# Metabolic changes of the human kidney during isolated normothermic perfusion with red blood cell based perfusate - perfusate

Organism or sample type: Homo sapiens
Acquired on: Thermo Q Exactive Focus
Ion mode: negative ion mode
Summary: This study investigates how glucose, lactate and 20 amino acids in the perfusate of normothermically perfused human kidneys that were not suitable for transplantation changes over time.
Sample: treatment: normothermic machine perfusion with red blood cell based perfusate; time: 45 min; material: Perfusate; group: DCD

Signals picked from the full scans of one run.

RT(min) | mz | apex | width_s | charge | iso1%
0.34 | 134.080 | 3.5e4 | 69 | - | -
0.34 | 74.033 | 6.2e4 | 78 | - | -
0.34 | 396.754 | 5.7e4 | 5 | - | -
0.34 | 157.006 | 4.9e4 | 68 | - | -
0.34 | 406.011 | 3.2e4 | 8 | - | -
0.35 | 116.964 | 7.3e4 | 2 | - | -
0.35 | 134.852 | 3.8e4 | 5 | - | -
0.35 | 161.935 | 1.3e5 | 11 | - | -
0.37 | 416.815 | 8.1e4 | 8 | - | -
0.38 | 238.913 | 7.7e4 | 11 | - | -
0.38 | 156.921 | 1.3e5 | 14 | - | -
0.38 | 293.836 | 3.5e4 | 10 | - | -
0.39 | 125.900 | 5.3e4 | 6 | - | -
0.40 | 292.837 | 1.8e5 | 10 | - | -
0.40 | 174.887 | 5.0e4 | 18 | - | -
0.41 | 201.906 | 2.0e5 | 15 | 1 | 8
0.41 | 337.796 | 3.8e4 | 21 | - | -
0.41 | 154.947 | 3.7e4 | 67 | - | -
0.41 | 200.911 | 3.2e4 | 17 | - | -
0.41 | 339.796 | 3.2e4 | 15 | - | -
0.41 | 316.890 | 1.5e5 | 19 | - | -
0.41 | 340.796 | 5.9e4 | 20 | 1 | 20
0.41 | 223.872 | 4.0e4 | 14 | - | -
0.44 | 394.868 | 7.4e4 | 21 | 1 | 37
0.44 | 221.875 | 4.9e4 | 15 | - | -
0.44 | 338.795 | 5.1e4 | 17 | - | -
0.44 | 315.894 | 4.2e4 | 24 | - | -
0.44 | 334.797 | 3.7e4 | 15 | - | -
0.45 | 152.035 | 2.1e5 | 26 | - | -
0.45 | 317.890 | 3.8e4 | 17 | - | -
0.45 | 87.045 | 2.2e5 | 49 | - | -
0.45 | 151.043 | 4.6e4 | 45 | - | -
0.45 | 85.029 | 4.5e4 | 56 | - | -
0.46 | 196.853 | 5.6e4 | 48 | - | -
0.48 | 76.970 | 6.3e4 | 76 | - | -
0.48 | 143.916 | 5.5e4 | 48 | - | -
0.49 | 264.945 | 3.2e4 | 29 | - | -
0.51 | 83.033 | 1.0e5 | 72 | - | -
0.51 | 125.900 | 4.3e4 | 8 | - | -
0.53 | 194.856 | 5.9e4 | 48 | - | -
0.53 | 95.980 | 8.3e4 | 73 | - | -
0.55 | 234.872 | 4.3e4 | 40 | - | -
0.57 | 237.871 | 4.4e4 | 31 | - | -
0.58 | 238.870 | 4.8e4 | 40 | - | -
0.58 | 178.963 | 3.2e4 | 61 | - | -
0.62 | 240.871 | 6.6e4 | 39 | - | -
0.62 | 125.900 | 3.6e4 | 5 | - | -
0.64 | 287.082 | 7.6e4 | 39 | - | -
0.71 | 162.982 | 5.0e4 | 70 | - | -
0.71 | 125.900 | 3.7e4 | 6 | - | -
0.71 | 196.903 | 1.1e5 | 63 | - | -
0.72 | 235.954 | 3.2e4 | 44 | - | -
0.73 | 172.958 | 2.7e5 | 86 | - | -
0.75 | 100.986 | 5.9e4 | 63 | - | -
0.80 | 217.878 | 3.8e4 | 50 | - | -
0.85 | 96.986 | 8.3e4 | 44 | - | -
0.85 | 125.900 | 3.3e4 | 7 | - | -
0.87 | 96.977 | 5.3e4 | 69 | - | -
0.89 | 371.056 | 3.7e4 | 48 | - | -
0.92 | 125.900 | 3.2e4 | 6 | - | -
0.93 | 134.973 | 8.5e4 | 65 | - | -
0.96 | 214.047 | 3.8e4 | 55 | - | -
1.01 | 125.900 | 3.4e4 | 3 | - | -
1.02 | 433.141 | 3.7e4 | 4 | - | -
1.05 | 246.951 | 2.4e5 | 4 | - | -
1.05 | 200.020 | 5.6e4 | 4 | - | -
1.07 | 125.900 | 3.3e4 | 4 | - | -
1.09 | 321.211 | 6.3e4 | 4 | 1 | 20
1.10 | 151.040 | 2.6e5 | 4 | 1 | 7
1.11 | 204.981 | 8.5e4 | 4 | - | -
1.11 | 279.164 | 7.8e4 | 3 | - | -
1.11 | 337.205 | 4.2e4 | 4 | - | -
1.12 | 309.174 | 2.2e5 | 3 | 1 | 13
1.12 | 213.023 | 1.5e5 | 4 | - | -
1.12 | 120.035 | 7.4e4 | 71 | - | -
1.12 | 350.125 | 3.3e4 | 3 | - | -
1.12 | 287.082 | 5.0e4 | 7 | - | -
1.13 | 188.986 | 1.7e5 | 3 | - | -
1.13 | 353.200 | 1.1e5 | 4 | 1 | 20
1.13 | 201.023 | 9.4e4 | 4 | - | -
1.13 | 96.986 | 7.8e4 | 3 | - | -
1.13 | 206.929 | 7.7e4 | 4 | - | -
1.14 | 136.863 | 6.7e4 | 40 | - | -
1.14 | 208.926 | 4.9e4 | 4 | - | -
1.14 | 397.227 | 5.0e4 | 4 | - | -
1.15 | 210.089 | 1.6e5 | 70 | - | -
1.15 | 183.005 | 6.5e4 | 3 | - | -
1.15 | 332.084 | 4.8e4 | 66 | - | -
1.16 | 271.985 | 5.5e4 | 4 | - | -
1.17 | 172.991 | 1.1e5 | 3 | - | -
1.17 | 182.010 | 1.1e5 | 4 | - | -
1.17 | 367.158 | 4.1e4 | 4 | - | -
1.19 | 99.006 | 1.1e5 | 67 | - | -
1.19 | 172.025 | 5.1e4 | 4 | - | -
1.20 | 287.082 | 5.9e4 | 12 | - | -
1.20 | 369.174 | 4.5e4 | 5 | - | -
1.21 | 157.872 | 1.5e5 | 6 | - | -
1.21 | 179.919 | 6.4e4 | 5 | - | -
1.21 | 178.880 | 5.6e4 | 3 | - | -
1.21 | 146.908 | 5.4e4 | 4 | - | -
1.21 | 283.111 | 4.9e4 | 4 | - | -
1.21 | 190.859 | 4.1e4 | 53 | - | -
1.21 | 159.869 | 3.9e4 | 5 | - | -
1.22 | 155.874 | 2.7e5 | 6 | - | -
1.23 | 176.984 | 1.2e5 | 68 | - | -
1.23 | 695.311 | 2.2e5 | 18 | 1 | 43
1.23 | 92.034 | 4.5e4 | 65 | - | -
1.24 | 206.942 | 2.9e5 | 72 | - | -
1.24 | 101.981 | 5.5e4 | 64 | - | -
1.25 | 238.078 | 2.7e5 | 4 | 2 | 21
1.27 | 91.022 | 1.3e5 | 3 | - | -
1.27 | 239.085 | 4.1e4 | 4 | - | -
1.28 | 357.068 | 4.3e4 | 6 | - | -
1.28 | 388.156 | 4.3e4 | 3 | - | -
1.28 | 253.076 | 3.3e4 | 13 | - | -
1.29 | 367.213 | 1.7e5 | 4 | 1 | 20
1.29 | 242.176 | 1.4e5 | 15 | - | -
1.29 | 257.939 | 7.2e4 | 66 | - | -
1.29 | 179.056 | 4.4e4 | 15 | - | -
1.29 | 327.164 | 3.3e4 | 3 | - | -
1.29 | 373.100 | 3.3e4 | 3 | - | -
1.29 | 239.024 | 3.2e4 | 2 | - | -
1.29 | 219.139 | 3.2e4 | 6 | - | -
1.31 | 194.082 | 8.2e4 | 4 | - | -
1.31 | 396.348 | 1.5e5 | 13 | - | -
1.32 | 163.113 | 1.0e5 | 3 | - | -
1.32 | 196.025 | 3.9e4 | 3 | - | -
1.33 | 259.028 | 2.1e5 | 15 | - | -
1.33 | 299.081 | 1.2e5 | 5 | - | -
1.33 | 193.123 | 7.1e4 | 5 | - | -
1.33 | 452.073 | 3.5e4 | 4 | - | -
1.33 | 205.087 | 9.3e4 | 3 | - | -
1.34 | 179.071 | 1.7e5 | 5 | - | -
1.34 | 152.986 | 4.1e4 | 3 | - | -
1.35 | 141.011 | 1.4e5 | 11 | - | -
1.37 | 153.103 | 2.0e5 | 9 | 1 | 8
1.37 | 213.124 | 1.2e5 | 7 | - | -
1.37 | 140.986 | 5.6e4 | 68 | - | -
1.38 | 225.561 | 3.2e4 | 2 | - | -
1.39 | 225.070 | 1.6e5 | 8 | - | -
1.39 | 368.082 | 4.1e4 | 63 | - | -
1.40 | 250.054 | 1.3e5 | 3 | - | -
1.40 | 259.137 | 3.7e4 | 6 | - | -
1.42 | 226.061 | 1.2e5 | 7 | - | -
1.42 | 227.059 | 9.5e4 | 7 | - | -
1.42 | 96.986 | 9.4e4 | 14 | - | -
1.42 | 211.046 | 7.1e4 | 5 | - | -
1.43 | 180.957 | 3.2e4 | 45 | - | -
1.44 | 450.093 | 3.9e4 | 5 | - | -
1.44 | 191.858 | 3.8e4 | 11 | - | -
1.44 | 306.252 | 1.2e5 | 6 | - | -
1.44 | 137.072 | 6.1e4 | 73 | - | -
1.44 | 150.002 | 5.2e4 | 6 | - | -
1.45 | 301.060 | 1.0e5 | 5 | - | -
1.45 | 333.132 | 5.2e4 | 7 | - | -
1.45 | 206.163 | 5.1e4 | 14 | - | -
1.45 | 395.390 | 4.6e4 | 5 | - | -
1.45 | 310.176 | 4.4e4 | 2 | - | -
1.45 | 295.157 | 3.8e4 | 3 | - | -
1.45 | 353.342 | 3.5e4 | 3 | - | -
1.45 | 156.103 | 3.4e4 | 12 | - | -
1.45 | 165.837 | 3.2e4 | 5 | - | -
1.45 | 361.236 | 7.3e4 | 3 | - | -
1.45 | 116.010 | 7.0e4 | 71 | - | -
1.45 | 164.091 | 6.9e4 | 74 | - | -
1.45 | 399.220 | 5.0e4 | 4 | - | -
1.45 | 213.964 | 4.3e4 | 12 | - | -
1.46 | 328.236 | 2.3e5 | 5 | - | -
1.46 | 246.075 | 1.9e5 | 3 | - | -
1.46 | 329.248 | 1.7e5 | 6 | 1 | 27
1.46 | 188.986 | 1.4e5 | 16 | - | -
1.46 | 363.251 | 1.4e5 | 5 | 1 | 35
1.46 | 286.202 | 1.1e5 | 5 | - | -
1.46 | 241.063 | 1.0e5 | 6 | - | -
1.46 | 119.947 | 8.7e4 | 19 | - | -
1.46 | 319.152 | 8.2e4 | 16 | - | -
1.46 | 213.023 | 8.1e4 | 14 | - | -
1.46 | 446.085 | 6.2e4 | 8 | - | -
1.46 | 391.073 | 6.2e4 | 4 | - | -
1.46 | 394.868 | 5.9e4 | 3 | - | -
1.46 | 198.954 | 5.4e4 | 5 | - | -
1.46 | 316.058 | 4.7e4 | 3 | - | -
1.46 | 197.118 | 4.6e4 | 4 | - | -
1.46 | 185.996 | 4.4e4 | 9 | - | -
1.46 | 367.358 | 4.3e4 | 10 | - | -
1.46 | 346.259 | 4.2e4 | 2 | - | -
1.46 | 381.374 | 4.2e4 | 7 | - | -
1.46 | 235.170 | 3.8e4 | 2 | - | -
1.46 | 433.085 | 3.6e4 | 7 | - | -
1.46 | 317.890 | 3.3e4 | 5 | - | -
1.47 | 311.295 | 2.8e5 | 5 | 1 | 24
1.47 | 345.281 | 2.3e5 | 4 | - | -
1.47 | 221.104 | 2.2e5 | 72 | - | -
1.47 | 325.238 | 1.2e5 | 4 | - | -
1.47 | 341.250 | 1.1e5 | 3 | - | -
1.47 | 324.052 | 8.2e4 | 40 | - | -
1.47 | 381.174 | 7.4e4 | 3 | - | -
1.47 | 203.002 | 7.1e4 | 4 | - | -
1.47 | 141.924 | 7.0e4 | 43 | - | -
1.47 | 250.145 | 6.6e4 | 28 | - | -
